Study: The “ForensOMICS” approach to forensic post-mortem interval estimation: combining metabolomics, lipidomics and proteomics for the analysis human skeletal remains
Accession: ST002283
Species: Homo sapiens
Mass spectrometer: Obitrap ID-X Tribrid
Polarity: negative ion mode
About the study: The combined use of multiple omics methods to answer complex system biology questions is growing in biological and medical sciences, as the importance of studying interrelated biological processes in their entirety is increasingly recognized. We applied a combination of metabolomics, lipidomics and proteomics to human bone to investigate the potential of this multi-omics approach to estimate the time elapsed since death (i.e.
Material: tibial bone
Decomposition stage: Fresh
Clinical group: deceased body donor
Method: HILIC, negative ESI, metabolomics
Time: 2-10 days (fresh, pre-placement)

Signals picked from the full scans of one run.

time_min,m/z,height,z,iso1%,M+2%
1.68,459.220,5.8e4,-,-,-
1.68,417.196,5.4e4,-,-,-
1.68,381.176,5.4e4,-,-,-
1.68,399.149,5.2e4,-,-,-
1.68,397.258,4.9e4,-,-,-
1.68,401.165,4.5e4,-,-,-
1.68,487.304,4.2e4,-,-,-
1.68,462.174,4.2e4,-,-,-
1.69,424.218,1.4e5,-,-,-
1.69,497.271,1.3e5,-,-,-
1.69,355.160,1.3e5,-,-,-
1.69,368.192,1.2e5,-,-,-
1.69,525.266,1.1e5,-,-,-
1.69,390.161,1.1e5,-,-,-
1.69,454.229,1.1e5,-,-,-
1.69,381.263,1.1e5,-,-,-
1.69,412.218,1.0e5,-,-,-
1.69,357.176,1.0e5,-,-,-
1.69,370.208,1.0e5,-,-,-
1.69,416.213,9.9e4,-,-,-
1.69,547.249,9.8e4,-,-,-
1.69,509.271,9.6e4,-,-,-
1.69,456.208,9.4e4,-,-,-
1.69,553.261,8.9e4,-,-,-
1.69,472.239,8.8e4,-,-,-
1.69,539.282,8.4e4,-,-,-
1.69,481.240,8.3e4,-,-,-
1.69,410.166,8.2e4,-,-,-
1.69,422.202,8.0e4,-,-,-
1.69,359.192,7.9e4,-,-,-
1.69,483.256,7.7e4,-,-,-
1.69,537.266,7.7e4,-,-,-
1.69,594.960,7.7e4,-,-,-
1.69,387.187,7.6e4,-,-,-
1.69,469.203,7.5e4,-,-,-
1.69,527.282,7.3e4,-,-,-
1.69,486.218,7.2e4,-,-,-
1.69,415.181,7.2e4,-,-,-
1.69,628.091,7.1e4,-,-,-
1.69,654.071,6.8e4,-,-,-
1.69,679.340,6.6e4,-,-,-
1.69,359.242,6.2e4,-,-,-
1.69,453.245,6.2e4,-,-,-
1.69,445.206,6.2e4,-,-,-
1.69,540.277,5.9e4,-,-,-
1.69,403.181,5.9e4,-,-,-
1.69,436.218,5.6e4,-,-,-
1.69,411.186,5.5e4,-,-,-
1.69,709.351,5.5e4,-,-,-
1.69,476.211,5.4e4,-,-,-
1.69,500.234,5.2e4,-,-,-
1.69,433.167,5.1e4,-,-,-
1.69,388.171,4.9e4,-,-,-
1.69,683.371,4.4e4,-,-,-
1.69,624.335,4.2e4,-,-,-
1.69,384.224,4.1e4,-,-,-
1.69,501.266,4.0e4,-,-,-
1.69,447.183,4.0e4,-,-,-
1.69,470.260,3.8e4,-,-,-
1.69,442.229,1.3e5,-,-,-
1.69,495.255,1.1e5,-,-,-
1.69,369.176,9.8e4,-,-,-
1.69,367.160,9.0e4,-,-,-
1.69,396.223,8.8e4,-,-,-
1.69,681.355,8.4e4,-,-,-
1.69,424.964,7.8e4,-,-,-
1.69,555.276,7.7e4,-,-,-
1.69,669.355,7.6e4,-,-,-
1.69,380.192,7.5e4,-,-,-
1.69,473.199,7.4e4,-,-,-
1.69,468.244,7.3e4,-,-,-
1.69,357.206,7.1e4,-,-,-
1.69,461.199,6.6e4,-,-,-
1.69,514.323,6.4e4,-,-,-
1.69,624.297,6.3e4,-,-,-
1.69,401.202,6.0e4,-,-,-
1.69,459.183,6.0e4,-,-,-
1.69,711.366,5.3e4,-,-,-
1.69,511.286,5.2e4,-,-,-
1.69,436.180,5.1e4,-,-,-
1.69,517.240,5.0e4,-,-,-
1.69,413.202,4.9e4,-,-,-
1.69,464.212,4.6e4,-,-,-
1.69,362.167,4.5e4,-,-,-
1.69,482.223,4.4e4,-,-,-
1.69,529.300,4.3e4,-,-,-
1.69,466.228,4.3e4,-,-,-
1.69,431.212,4.3e4,-,-,-
1.69,465.245,4.2e4,-,-,-
1.69,448.196,4.1e4,-,-,-
1.69,361.151,3.9e4,-,-,-
1.69,674.310,3.9e4,-,-,-
1.70,656.086,1.1e5,-,-,-
1.70,392.975,9.6e4,-,-,-
1.70,470.223,9.5e4,-,-,-
1.70,430.229,9.3e4,-,-,-
1.70,557.292,9.0e4,-,-,-
1.70,553.296,7.5e4,-,-,-
1.70,352.248,7.4e4,-,-,-
1.70,397.170,7.2e4,-,-,-
1.70,568.985,7.2e4,-,-,-
1.70,670.102,7.0e4,-,-,-
1.70,517.993,6.3e4,-,-,-
1.70,488.214,6.3e4,-,-,-
1.70,456.971,6.2e4,-,-,-
1.70,569.293,5.6e4,-,-,-
1.70,541.297,5.1e4,-,-,-
1.70,458.204,5.1e4,-,-,-
1.70,549.264,5.1e4,-,-,-
1.70,429.197,4.8e4,-,-,-
1.70,400.218,4.7e4,-,-,-
1.70,555.312,4.2e4,-,-,-
1.70,571.308,4.1e4,-,-,-
1.70,358.160,4.1e4,-,-,-
1.70,407.168,3.9e4,-,-,-
1.70,424.234,3.3e4,-,-,-
1.70,479.261,3.1e4,-,-,-
1.71,518.989,1.1e5,-,-,-
1.71,522.982,1.0e5,-,-,-
1.71,506.987,7.9e4,-,-,-
1.71,594.324,4.2e4,-,-,-
1.71,636.333,3.6e4,-,-,-
1.71,493.276,3.3e4,-,-,-
1.71,441.196,3.2e4,-,-,-
1.72,562.954,1.4e5,-,-,-
1.72,426.234,1.1e5,-,-,-
1.72,397.102,1.1e5,-,-,-
1.72,396.106,9.1e4,-,-,-
1.72,583.001,8.2e4,-,-,-
1.72,535.019,8.1e4,-,-,-
1.72,353.181,7.4e4,-,-,-
1.72,414.234,5.2e4,-,-,-
1.72,488.325,3.9e4,-,-,-
1.72,376.182,3.0e4,-,-,-
1.73,354.263,4.1e4,-,-,-
1.73,500.271,4.0e4,-,-,-
1.74,387.273,1.3e5,1,26,-
1.74,367.197,6.1e4,-,-,-
1.74,536.298,4.3e4,-,-,-
1.74,459.006,4.3e4,-,-,-
1.74,405.244,3.4e4,-,-,-
1.74,372.052,3.2e4,-,-,-
1.74,557.329,3.0e4,-,-,-
1.75,366.087,8.1e4,-,-,-
1.75,367.084,7.8e4,-,-,-
1.75,560.328,4.2e4,-,-,-
1.75,517.282,3.9e4,-,-,-
1.75,447.274,3.7e4,-,-,-
1.75,506.288,3.4e4,-,-,-
1.76,474.273,1.1e5,-,-,-
1.76,449.273,9.8e4,-,-,-
1.76,444.245,6.3e4,-,-,-
1.76,489.322,6.2e4,-,-,-
1.76,379.228,5.3e4,-,-,-
1.76,623.450,5.3e4,-,-,-
1.76,384.248,5.2e4,-,-,-
1.76,369.263,4.4e4,-,-,-
1.76,622.353,4.2e4,-,-,-
1.77,371.192,7.3e4,-,-,-
1.77,440.249,5.7e4,-,-,-
1.77,473.274,5.2e4,-,-,-
1.77,415.288,5.0e4,-,-,-
1.77,437.231,4.9e4,-,-,-
1.77,523.287,4.8e4,-,-,-
1.77,469.108,4.6e4,-,-,-
1.77,662.948,4.5e4,-,-,-
1.77,551.317,4.4e4,-,-,-
1.77,377.193,4.1e4,-,-,-
1.77,409.237,3.5e4,-,-,-
1.77,365.181,3.3e4,-,-,-
1.78,355.197,8.9e4,-,-,-
1.78,517.317,6.1e4,-,-,-
1.78,413.239,5.6e4,-,-,-
1.78,399.223,5.6e4,-,-,-
1.78,991.525,4.5e4,-,-,-
1.78,736.135,3.5e4,-,-,-
1.79,427.254,7.6e4,-,-,-
1.79,373.208,6.8e4,-,-,-
1.79,386.202,3.4e4,-,-,-
1.79,441.233,3.3e4,-,-,-
1.80,387.233,1.2e5,-,-,-
1.80,792.857,1.0e5,-,-,-
1.80,401.121,8.5e4,-,-,-
1.80,860.843,6.6e4,-,-,-
1.80,903.475,6.2e4,-,-,-
1.80,594.322,5.9e4,-,-,-
1.80,375.273,5.9e4,-,-,-
1.80,397.207,5.5e4,-,-,-
1.80,773.062,5.3e4,-,-,-
1.80,454.265,5.2e4,-,-,-
1.80,947.499,4.6e4,-,-,-
1.80,667.373,4.5e4,-,-,-
1.80,442.265,4.4e4,-,-,-
1.80,548.336,4.4e4,-,-,-
1.80,439.266,4.4e4,-,-,-
1.80,639.343,4.3e4,-,-,-
1.80,415.218,4.0e4,-,-,-
1.80,539.317,3.6e4,-,-,-
1.80,426.270,3.6e4,-,-,-
1.80,625.329,3.3e4,-,-,-
1.80,499.288,3.0e4,-,-,-
1.81,501.114,1.3e5,1,32,-
1.81,569.100,1.1e5,-,-,-
1.81,855.064,8.4e4,-,-,-
1.81,415.254,8.2e4,-,-,-
1.81,369.249,7.9e4,-,-,-
1.81,372.282,7.5e4,-,-,-
1.81,637.087,7.0e4,-,-,-
1.81,705.075,6.8e4,-,-,-
1.81,568.305,6.8e4,-,-,-
1.81,510.879,5.9e4,-,-,-
1.81,442.892,5.8e4,-,-,-
1.81,444.281,5.5e4,-,-,-
1.81,923.051,5.5e4,-,-,-
1.81,424.266,5.4e4,-,-,-
1.81,681.423,5.3e4,-,-,-
1.81,537.301,5.2e4,-,-,-
1.81,568.340,5.1e4,-,-,-
1.81,650.865,5.0e4,-,-,-
1.81,617.119,5.0e4,-,-,-
1.81,612.951,4.7e4,-,-,-
1.81,558.999,4.6e4,-,-,-
1.81,650.418,4.6e4,-,-,-
1.81,540.309,4.4e4,-,-,-
1.81,410.239,4.3e4,-,-,-
1.81,583.171,4.3e4,-,-,-
1.81,859.448,4.2e4,-,-,-
1.81,454.925,4.0e4,-,-,-
1.81,605.391,4.0e4,-,-,-
1.81,537.095,3.8e4,-,-,-
1.81,549.132,3.8e4,-,-,-
1.81,552.313,3.8e4,-,-,-
1.81,398.276,3.6e4,-,-,-
1.81,470.297,3.5e4,-,-,-
1.81,531.369,3.5e4,-,-,-
1.81,481.278,3.3e4,-,-,-
1.81,710.415,3.1e4,-,-,-
1.82,559.022,1.4e5,-,-,-
1.82,369.213,1.2e5,-,-,-
1.82,787.077,1.1e5,-,-,-
1.82,808.831,1.1e5,-,-,-
1.82,413.157,1.1e5,-,-,-
1.82,395.128,9.3e4,-,-,-
1.82,514.891,8.9e4,-,-,-
1.82,380.212,8.3e4,-,-,-
1.82,582.878,8.2e4,-,-,-
1.82,481.145,8.1e4,-,-,-
1.82,607.402,7.9e4,-,-,-
1.82,623.343,7.2e4,-,-,-
1.82,582.356,7.1e4,-,-,-
1.82,489.212,7.1e4,-,-,-
1.82,458.260,6.7e4,-,-,-
1.82,443.249,6.4e4,-,-,-
1.82,385.208,6.1e4,-,-,-
1.82,438.234,6.0e4,-,-,-
1.82,565.333,6.0e4,-,-,-
1.82,578.867,5.8e4,-,-,-
1.82,526.865,5.5e4,-,-,-
1.82,395.228,4.6e4,-,-,-
1.82,841.049,4.6e4,-,-,-
1.82,381.212,4.4e4,-,-,-
1.82,386.237,4.1e4,-,-,-
1.82,412.255,3.7e4,-,-,-
1.82,609.329,3.7e4,-,-,-
1.82,681.388,3.6e4,-,-,-
1.82,585.323,3.5e4,-,-,-
1.82,451.229,3.3e4,-,-,-
1.82,566.325,3.1e4,-,-,-
1.83,463.325,1.4e5,1,37,-
1.83,362.238,9.5e4,-,-,-
1.83,397.244,8.9e4,-,-,-
1.83,531.103,8.0e4,-,-,-
1.83,387.259,5.8e4,-,-,-
1.83,625.361,5.1e4,-,-,-
1.83,472.312,4.9e4,-,-,-
1.83,645.324,4.3e4,-,-,-
1.83,643.441,3.7e4,-,-,-
1.83,377.159,2.8e4,-,-,-
1.84,378.917,1.4e5,-,-,-
1.84,446.904,1.0e5,-,-,-
1.84,411.213,9.9e4,-,-,-
1.84,596.335,8.3e4,1,37,-
1.84,383.227,7.7e4,-,-,-
1.84,637.358,7.3e4,-,-,-
1.84,390.890,6.7e4,-,-,-
1.84,523.188,6.6e4,-,-,-
1.84,463.116,6.2e4,-,-,-
1.84,582.320,6.2e4,-,-,-
1.84,610.353,6.1e4,-,-,-
1.84,599.090,5.9e4,-,-,-
1.84,735.064,5.7e4,-,-,-
1.84,566.964,5.6e4,-,-,-
1.84,500.307,5.3e4,-,-,-
1.84,639.377,5.3e4,-,-,-
1.84,385.244,5.2e4,-,-,-
1.84,427.173,5.1e4,-,-,-
1.84,536.367,5.0e4,-,-,-
1.84,407.201,4.9e4,-,-,-
1.84,458.878,4.8e4,-,-,-
1.84,623.396,4.7e4,-,-,-
1.84,416.881,4.7e4,-,-,-
1.84,470.893,4.5e4,-,-,-
1.84,462.328,4.1e4,-,-,-
1.84,653.431,3.5e4,-,-,-
1.84,585.358,3.2e4,-,-,-
1.84,495.292,3.0e4,-,-,-
1.84,954.980,3.0e4,-,-,-
1.85,567.175,1.1e5,1,30,-
1.85,381.279,9.9e4,-,-,-
1.85,455.201,9.6e4,-,-,-
1.85,635.163,8.8e4,1,38,-
1.85,620.843,8.7e4,-,-,-
1.85,361.199,8.1e4,-,-,-
1.85,443.285,7.8e4,-,-,-
1.85,484.869,7.5e4,-,-,-
1.85,657.886,7.0e4,-,-,-
1.85,381.150,6.5e4,-,-,-
1.85,403.208,5.6e4,-,-,-
1.85,688.830,5.3e4,-,-,-
1.85,411.236,5.1e4,-,-,-
1.85,876.817,5.1e4,-,-,-
1.85,429.187,5.0e4,-,-,-
1.85,515.162,4.6e4,-,-,-
1.85,459.258,4.5e4,-,-,-
1.85,382.244,4.2e4,-,-,-
1.85,425.274,4.1e4,-,-,-
1.85,629.383,4.1e4,-,-,-
1.85,530.865,4.1e4,-,-,-
1.85,517.199,3.9e4,-,-,-
1.85,455.285,3.9e4,-,-,-
1.85,441.269,3.8e4,-,-,-
1.85,430.265,3.8e4,-,-,-
1.85,907.112,3.5e4,-,-,-
1.85,358.992,3.4e4,-,-,-
1.85,730.823,3.3e4,-,-,-
1.85,594.851,2.9e4,-,-,-
1.86,447.196,1.5e5,1,28,-
1.86,740.844,1.3e5,-,-,-
1.86,487.001,1.2e5,-,-,-
1.86,383.240,9.8e4,-,-,-
1.86,420.281,9.4e4,-,-,-
1.86,771.137,6.4e4,-,-,-
1.86,631.454,5.8e4,-,-,-
1.86,839.124,5.8e4,-,-,-
1.86,388.252,5.1e4,-,-,-
1.86,631.402,5.1e4,-,-,-
1.86,374.905,4.8e4,-,-,-
1.86,395.278,4.3e4,-,-,-
1.86,771.396,3.9e4,-,-,-
1.86,606.869,3.4e4,-,-,-
1.86,664.434,3.3e4,-,-,-
1.86,590.900,3.3e4,-,-,-
1.86,457.243,3.2e4,-,-,-
1.86,597.418,3.2e4,-,-,-
1.86,659.163,3.1e4,-,-,-
1.86,479.200,3.1e4,-,-,-
1.87,422.281,9.1e4,-,-,-
1.87,703.150,7.6e4,1,41,-
1.87,552.856,7.4e4,-,-,-
1.87,515.182,7.3e4,-,-,-
1.87,495.160,5.2e4,-,-,-
1.87,501.204,4.5e4,-,-,-
1.88,591.175,5.3e4,-,-,-
1.88,756.817,5.0e4,-,-,-
1.88,666.122,4.0e4,-,-,-
1.89,535.364,7.9e4,-,-,-
1.89,651.135,4.8e4,-,-,-
1.89,629.436,3.8e4,-,-,-
1.89,659.341,3.7e4,-,-,-
1.90,359.186,1.3e5,-,-,-
1.90,607.456,1.1e5,-,-,-
1.90,741.586,1.1e5,1,54,-
1.90,397.224,1.1e5,1,22,-
1.90,589.445,9.1e4,1,40,-
1.90,441.250,8.8e4,-,-,-
1.90,493.318,7.8e4,1,29,-
1.90,643.399,7.7e4,-,-,-
1.90,417.218,7.2e4,-,-,-
1.90,653.497,6.9e4,1,61,-
1.90,587.432,6.5e4,-,-,-
1.90,477.131,6.3e4,-,-,-
1.90,545.118,6.1e4,-,-,-
1.90,681.093,5.6e4,-,-,-
1.90,379.187,5.5e4,-,-,-
1.90,723.541,5.4e4,-,-,-
1.90,436.316,5.2e4,-,-,-
1.90,869.080,4.9e4,-,-,-
1.90,980.976,4.7e4,-,-,-
1.90,605.441,4.6e4,-,-,-
1.90,617.389,4.6e4,-,-,-
1.90,688.392,4.5e4,1,46,-
1.91,665.119,1.2e5,-,-,-
1.91,409.144,1.1e5,1,24,-
1.91,733.106,9.5e4,1,22,-
1.91,594.362,8.9e4,1,43,-
1.91,801.093,8.9e4,-,-,-
1.91,407.290,8.5e4,-,-,-
1.91,817.067,6.1e4,-,-,-
1.91,374.044,4.7e4,-,-,-
1.91,885.053,4.5e4,-,-,-
